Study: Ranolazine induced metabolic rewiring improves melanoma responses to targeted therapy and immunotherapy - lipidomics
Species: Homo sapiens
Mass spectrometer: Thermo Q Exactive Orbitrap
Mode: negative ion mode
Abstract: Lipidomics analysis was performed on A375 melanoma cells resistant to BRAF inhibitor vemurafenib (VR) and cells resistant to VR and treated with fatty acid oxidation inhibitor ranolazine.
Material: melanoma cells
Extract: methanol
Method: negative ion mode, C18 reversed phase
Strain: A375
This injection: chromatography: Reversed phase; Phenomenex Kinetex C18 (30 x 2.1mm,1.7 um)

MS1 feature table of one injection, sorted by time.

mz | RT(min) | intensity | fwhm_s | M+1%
230.140 | 4.82 | 7.0e4 | 6 | -
283.167 | 4.82 | 5.4e4 | 3 | -
228.160 | 4.82 | 3.7e4 | 3 | -
269.151 | 4.82 | 3.2e4 | 3 | -
188.129 | 4.82 | 2.8e4 | 3 | -
216.124 | 4.82 | 2.6e4 | 6 | -
169.097 | 4.82 | 2.3e4 | 3 | -
174.113 | 4.82 | 1.9e4 | 4 | -
244.156 | 4.82 | 1.8e4 | 5 | -
286.166 | 4.82 | 1.8e4 | 6 | -
183.113 | 4.82 | 1.7e4 | 3 | -
214.145 | 4.82 | 1.6e4 | 6 | -
225.124 | 4.82 | 1.5e4 | 3 | -
209.129 | 4.82 | 1.5e4 | 4 | -
153.066 | 4.82 | 1.4e4 | 2 | -
180.102 | 4.82 | 1.3e4 | 2 | -
214.108 | 4.82 | 1.3e4 | 4 | -
200.129 | 4.82 | 1.3e4 | 4 | -
197.093 | 4.82 | 1.3e4 | 4 | -
255.135 | 4.82 | 1.2e4 | 3 | -
191.128 | 4.82 | 1.2e4 | 3 | -
295.264 | 4.82 | 1.2e4 | 8 | -
224.129 | 4.82 | 9.4e3 | 4 | -
836.545 | 4.83 | 2.8e4 | 6 | -
223.145 | 4.83 | 2.3e4 | 5 | -
186.113 | 4.83 | 2.1e4 | 4 | -
226.145 | 4.83 | 1.9e4 | 6 | -
834.530 | 4.83 | 1.7e4 | 6 | -
198.113 | 4.83 | 1.4e4 | 4 | -
228.124 | 4.83 | 1.3e4 | 6 | -
139.087 | 4.83 | 1.3e4 | 3 | -
221.082 | 4.83 | 9.5e3 | 3 | -
391.297 | 4.83 | 4.9e4 | 9 | -
255.247 | 4.83 | 3.5e4 | 3 | -
283.281 | 4.83 | 1.5e4 | 7 | -
787.533 | 4.83 | 1.2e4 | 3 | -
761.518 | 4.83 | 1.2e4 | 6 | -
296.232 | 4.83 | 9.4e3 | 4 | -
415.307 | 4.84 | 2.2e4 | 10 | -
445.354 | 4.84 | 1.7e4 | 8 | -
